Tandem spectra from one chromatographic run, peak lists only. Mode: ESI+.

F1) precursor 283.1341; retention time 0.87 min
263.9101 119
245.8986 36
238.0094 45
237.1337 31
198.0216 35
182.0883 58
177.0580 140
174.0963 57
166.0635 54
165.0597 176
162.0584 58
160.0804 39
153.0471 60
152.0616 121
150.0830 58
147.0491 62
145.0333 72
137.0782 37
136.0799 313
135.1019 41
134.1031 84
134.0662 35
132.0880 63
130.0915 37
124.1003 31
123.0953 175
123.0479 101
121.0866 58
120.0853 999
119.0528 92
107.0543 40
103.0594 106
95.0555 52
84.0850 72
74.0648 51
70.0693 36

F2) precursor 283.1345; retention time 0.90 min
263.9086 66
254.0338 45
203.9408 27
191.1187 26
187.1124 44
182.0841 48
178.0890 36
177.0587 86
165.0590 92
162.0950 49
162.0575 47
161.0825 31
153.0443 50
152.0607 47
150.0822 66
145.0316 56
137.0639 27
136.0795 217
135.0715 25
134.1005 83
132.0849 25
129.1015 31
123.0953 57
123.0476 61
121.0894 99
121.0690 26
120.0852 999
119.0521 32
110.0752 56
103.0583 124
91.0572 37
84.9641 44
84.0835 38
74.0644 51

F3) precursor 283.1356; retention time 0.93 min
281.2061 31
281.1605 27
263.9096 115
254.0333 27
236.1871 91
235.1833 37
220.1931 34
182.0838 46
178.0904 31
177.0562 35
165.0579 123
162.0947 36
162.0605 28
159.0789 29
153.0465 44
152.1287 43
152.0618 28
151.1228 32
147.1151 29
147.0493 31
142.0916 33
136.0797 117
134.1008 77
130.0894 45
129.1060 30
124.0496 30
123.0975 40
122.0626 27
121.0872 34
120.0853 999
116.0739 28
103.0588 63
93.0738 29
84.0866 36
84.0508 36
74.0651 27

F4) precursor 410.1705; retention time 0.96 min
370.8892 72
313.1146 54
310.9209 46
295.1064 411
277.1008 54
267.1128 264
249.0984 193
236.0721 57
235.1246 64
207.0929 65
182.0595 43
158.0499 64
156.0798 239
150.0571 43
146.0708 43
136.0808 120
130.0919 67
130.0516 55
120.0850 175
111.0773 65
110.0760 999
93.0485 52
83.0658 42

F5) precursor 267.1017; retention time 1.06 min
234.9576 96
221.1668 79
204.1097 45
162.0589 71
160.0774 44
152.0770 97
150.0585 48
140.0076 54
137.1105 46
137.0531 103
136.0649 288
134.0650 107
130.0652 51
123.0479 331
122.0777 50
120.0849 168
120.0484 999
110.0710 96
92.0538 67
84.9646 72
84.0843 45

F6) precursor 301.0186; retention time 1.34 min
294.0892 71
276.0775 103
266.9539 72
263.9079 78
261.9112 49
258.0706 77
248.9450 153
230.9321 110
223.0585 183
222.0667 48
221.0619 546
219.0458 72
212.9256 57
204.1372 49
204.0367 90
194.9122 78
188.0753 147
187.1004 65
186.0939 999
185.0863 458
182.0362 95
174.0092 50
169.0668 70
164.0276 98
157.1399 53
156.0009 47
152.0762 52
146.0660 53
146.0175 123
130.0691 52
128.0056 83
127.0533 79
108.0732 156
88.0455 54
86.1010 153
84.0859 91

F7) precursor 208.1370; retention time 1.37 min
194.9975 48
193.0023 48
184.9716 357
184.0094 49
176.9873 74
174.9892 999
174.9546 48
166.9644 70
162.0552 51
158.9924 115
156.9787 379
148.0434 123
147.0625 95
146.0637 536
142.9894 63
140.9877 48
138.9698 168
131.0536 50
130.0667 53
128.0524 251
120.9594 75
118.0688 81
110.0730 65
107.0524 97
103.0590 125
84.9650 162
79.0605 78

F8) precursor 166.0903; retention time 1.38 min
142.9875 54
134.9480 39
133.9846 54
128.0526 39
124.9788 51
121.0867 37
120.9853 49
120.0851 999
117.0626 79
116.0546 42
105.0481 108
104.0627 41
103.0587 798
102.9754 91
95.0540 25
93.0739 51
91.0591 85
84.9644 579
79.0591 129

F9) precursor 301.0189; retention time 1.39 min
290.9023 49
276.0808 140
266.9558 41
263.9106 55
248.9449 45
236.0841 57
230.9344 48
223.0585 151
222.0670 72
221.0623 535
219.0478 77
212.9231 67
206.0336 54
204.1393 46
204.0337 102
194.9093 50
191.0330 35
187.1006 48
186.0932 999
185.0865 377
174.0076 56
173.0606 39
169.0711 42
164.0288 66
159.0827 33
147.1169 50
146.0638 44
146.0157 67
132.1064 39
129.1065 67
128.0069 52
127.0537 72
108.0724 214
107.0655 106
86.1023 43
84.0856 107

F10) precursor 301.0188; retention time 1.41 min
276.0784 42
266.9544 52
263.9081 63
258.0760 34
248.9419 92
236.0858 28
230.9325 79
228.0625 33
223.0603 101
221.0624 512
219.0452 90
212.9240 65
206.0344 28
204.1392 50
204.0381 99
196.0960 27
188.0751 28
187.0936 105
186.0942 999
185.0878 296
170.0752 33
169.0643 29
168.0568 29
147.1174 40
146.0171 85
132.1044 33
130.0900 46
130.0682 29
129.1069 69
128.0053 51
127.0568 74
120.0845 30
108.0719 124
107.0645 111
86.0988 33
84.0853 79

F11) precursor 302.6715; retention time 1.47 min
281.9190 76
269.9246 44
263.9077 455
261.9144 43
248.9456 72
230.9336 48
224.0568 48
223.0603 195
222.0691 59
221.0622 562
219.0450 69
218.0773 57
212.9248 58
206.0367 47
204.1374 88
204.0351 102
202.1115 59
187.0952 68
186.0940 999
185.0854 480
173.0589 49
169.0664 62
156.1436 43
147.1197 42
146.0668 56
145.0592 49
132.1005 57
130.0912 105
130.0707 48
129.1081 122
127.0572 45
110.0762 46
108.0725 268
107.0648 167
86.1000 229
84.0849 78

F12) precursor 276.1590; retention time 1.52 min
257.9743 37
254.9657 37
253.9644 21
252.9655 272
248.9447 32
236.9525 79
235.9552 63
234.9555 999
230.9375 40
216.9454 111
213.9286 39
212.9257 26
203.9392 22
198.9337 91
189.1278 43
170.9680 28
169.9384 25
162.0585 24
158.9335 21
152.9588 20
143.1217 59
136.0831 23
134.9452 21
132.1053 105
117.0682 26
110.1030 24
110.0785 21
107.0521 25
86.1009 61
84.9646 26
84.0868 23

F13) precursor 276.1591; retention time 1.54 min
254.9611 27
254.0324 27
253.9652 28
252.9670 244
248.9464 42
236.9507 54
235.9562 83
234.9552 999
234.9089 26
218.9447 25
217.9433 23
216.9437 141
213.9239 29
203.9443 23
198.9362 79
189.1305 31
169.9389 26
143.1228 88
132.1058 111
129.1042 21
110.0756 22
86.1001 91
84.9655 36

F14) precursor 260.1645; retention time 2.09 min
253.9659 61
252.9660 354
248.9393 115
244.9392 80
236.9515 103
235.9528 173
234.9547 999
230.9347 135
218.9464 74
216.9435 96
212.9223 47
198.9389 119
194.9160 80
189.1275 73
143.1241 159
142.9922 92
132.1067 247
130.0884 95
86.1028 131
84.9625 50
84.0841 51

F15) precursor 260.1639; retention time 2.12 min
254.9578 51
252.9641 419
248.9426 125
236.9512 170
235.9506 88
234.9554 999
230.9333 105
216.9443 132
198.9325 100
189.1289 190
146.0634 49
143.1221 288
132.1067 612
130.0924 67
101.0758 58
86.1010 356
84.9646 103

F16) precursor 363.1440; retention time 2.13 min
305.0976 139
304.0969 999
279.1186 92
278.1158 420
276.0997 48
261.1088 73
260.1051 260
233.0921 53
232.1159 51
219.0842 49
176.0784 85
170.0681 47
144.0839 63
110.0761 49
86.0401 55

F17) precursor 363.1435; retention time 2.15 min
338.9117 42
337.2067 67
305.1000 103
304.0947 999
279.1225 76
278.1162 392
276.1029 41
261.1148 35
260.1073 362
168.0859 36
167.1080 33
150.0626 34
146.0649 32
141.0691 38
132.0868 50
113.0758 31
86.0401 74
84.0852 63

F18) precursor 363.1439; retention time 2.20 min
338.9099 28
337.2027 26
305.0985 149
304.0964 999
279.1177 60
278.1169 377
276.1000 28
261.1081 49
260.1065 356
233.0903 26
232.1088 49
231.0847 23
219.0796 25
215.0331 21
205.1007 28
176.0733 63
167.1082 21
150.0591 39
149.0286 20
148.0461 28
121.1064 20
113.0728 34
111.0600 40
110.0759 30
86.0397 177

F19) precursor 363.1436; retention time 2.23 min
305.0983 144
304.0959 999
279.1199 54
278.1176 402
261.1093 30
260.1064 348
232.1113 66
231.0848 28
219.0816 31
205.1034 40
176.0753 32
150.0580 39
148.0443 22
136.0822 21
113.0776 28
111.0594 42
86.0392 109

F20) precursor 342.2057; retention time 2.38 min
342.2053 669
340.1335 45
298.2132 55
298.1758 37
297.1947 64
296.2001 431
268.1830 36
258.0497 50
246.0467 44
243.0805 39
231.1019 78
215.1356 41
213.0887 64
203.0664 42
201.1261 106
196.0634 291
190.0633 69
183.1183 96
171.0775 100
156.0813 386
155.1226 36
147.1154 46
147.0588 56
141.1066 44
136.0807 85
130.0931 89
127.0937 53
116.0739 134
112.0936 66
112.0548 110
111.0772 57
110.0755 999
95.0654 59
86.1012 136
84.0841 59
83.0653 44

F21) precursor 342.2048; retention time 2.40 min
342.2041 865
340.1887 81
340.0555 61
298.2125 64
297.1903 90
296.2009 640
294.0547 96
279.0285 63
258.0482 70
246.0470 174
231.1012 161
203.0667 62
201.1271 146
196.0643 245
190.0664 75
188.0750 65
185.0607 90
183.1186 71
171.0797 109
156.0800 536
147.1180 150
141.1062 78
139.0517 73
136.0801 169
130.0908 120
129.1063 118
116.0736 300
112.0542 87
111.0773 73
110.0755 999
95.0660 60
86.1012 266
85.0714 62
84.0876 143
83.0658 88
70.0709 89

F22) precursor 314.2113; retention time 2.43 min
314.2108 610
312.1855 67
295.9195 52
294.9234 96
276.9125 44
270.2050 60
269.2064 50
268.2048 599
239.0266 63
224.0387 55
169.1394 50
164.0725 47
158.0958 52
156.0814 274
147.1148 48
136.0812 110
130.0925 61
120.0857 109
117.0788 57
116.0743 62
110.0756 999
102.0592 55
95.0644 190
86.1020 104
84.0854 135
83.0570 50
70.0685 51

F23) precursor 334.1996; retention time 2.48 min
312.9313 51
291.0129 61
272.1636 38
243.1369 65
233.1555 203
232.1133 179
215.1439 42
203.1418 46
203.1045 99
197.1294 76
187.1497 119
187.1149 44
185.0964 49
176.1163 38
175.1123 428
173.0952 280
169.1381 77
159.0825 38
157.1010 183
156.0775 60
155.0867 163
153.0706 45
141.0741 40
136.0798 82
132.1060 261
130.0901 999
129.1064 63
120.0844 46
112.0791 168
110.0740 66
107.0516 90
102.0589 320
86.1016 170
84.0876 71
84.0490 168
74.0647 203

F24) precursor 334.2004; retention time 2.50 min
291.0135 72
272.1682 86
270.1119 40
263.0194 38
243.1395 41
233.1539 172
232.1120 146
215.1449 35
203.1074 58
197.1320 106
187.1496 63
185.0981 57
181.0688 45
175.1097 256
173.0960 203
159.0801 45
157.1002 145
155.0870 106
147.1172 41
141.0675 68
140.0736 37
136.0796 87
132.1073 230
131.0880 41
130.0907 999
128.0786 49
113.0790 46
112.0805 184
110.0670 57
107.0536 82
102.0586 174
93.0750 36
86.1012 165
84.0852 75
84.0485 116
74.0659 135

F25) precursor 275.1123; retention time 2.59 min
275.1135 250
256.1944 115
252.9665 332
245.0421 40
239.1877 84
238.1827 153
235.9566 84
234.9549 999
230.0618 85
220.1739 116
216.9443 107
206.1215 129
202.0894 69
201.0462 50
198.9346 88
186.0718 63
184.0784 83
170.0633 39
169.0808 61
164.0744 84
159.0966 48
156.0845 176
147.1159 82
136.0817 70
132.0852 58
130.0893 127
130.0696 46
129.1055 108
120.0828 43
118.0888 45
110.0738 93
107.0534 118
86.1008 49
84.0853 72
72.0874 39
70.0716 56

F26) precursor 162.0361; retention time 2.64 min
146.0644 66
145.0460 33
144.0491 534
143.0398 96
137.0303 55
135.0652 36
134.0639 308
133.0576 54
119.0225 33
117.0573 95
116.0536 999
115.0473 83
107.0532 36
106.0673 53
105.0616 30
91.0584 57
90.0428 43
89.0427 284
79.0585 32

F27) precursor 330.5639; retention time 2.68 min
300.0424 59
283.0345 38
282.0320 378
264.0214 148
256.0526 145
254.0371 74
246.0116 59
238.0424 144
236.0274 37
228.0575 62
220.0321 78
210.0476 76
208.0641 59
202.0213 60
192.0368 30
190.0540 40
163.0623 96
162.0592 999
144.0485 42
134.0646 39

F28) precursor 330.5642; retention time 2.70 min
300.0423 61
283.0352 36
282.0320 388
264.0214 149
256.0529 138
254.0375 71
246.0109 56
238.0426 136
236.0274 29
228.0582 57
220.0320 87
210.0475 76
208.0641 44
202.0213 56
192.0378 37
190.0535 49
163.0621 91
162.0591 999
144.0486 43
134.0642 38

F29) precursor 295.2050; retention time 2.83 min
295.2043 46
282.0320 91
279.1820 88
278.1786 603
268.0423 68
256.0549 48
252.0475 285
250.0334 73
237.1236 45
234.0396 86
226.0472 77
224.0521 79
221.1334 62
208.0593 190
207.1234 145
206.1208 999
206.0446 58
191.0399 52
190.0493 42
173.0292 59
163.0544 49
162.0586 201
161.1121 272
149.0647 116
147.1541 47
146.0643 39
136.0804 114
130.0907 53
120.0843 137
110.0749 79
108.0553 47
107.0537 629
102.0961 110
86.1012 73
84.0852 120
70.0703 48

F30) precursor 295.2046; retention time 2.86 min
295.2065 90
282.0371 103
279.1817 110
278.1785 524
278.0269 129
252.0476 542
250.0300 104
238.0397 205
234.0350 175
226.0550 109
224.0524 196
210.0450 107
208.0548 271
207.1268 127
206.1217 999
191.0354 86
190.0482 107
162.1155 88
162.0594 312
161.1115 167
147.1157 91
137.0799 104
136.0798 785
130.0919 147
129.1076 228
121.0681 97
120.0851 454
120.0482 434
119.0545 236
110.0764 265
107.0541 566
102.0934 85
91.0579 142
86.1002 287
84.0855 135
70.0712 132

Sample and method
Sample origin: Mus musculus
Mass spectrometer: impact
Infection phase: post
Latitude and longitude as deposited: 32.84 N, 117.26 W
Health: Chagas disease (infected)
Treatment: Trypanosoma cruzi infection (CL+Luc)
Material: feces
Time: day 35 post-infection
Extract: 50% methanol
Method: LC-MS C18 positive ESI, maXis Impact
Keywords: Chagas, fecal, Trypanosoma cruzi
Repository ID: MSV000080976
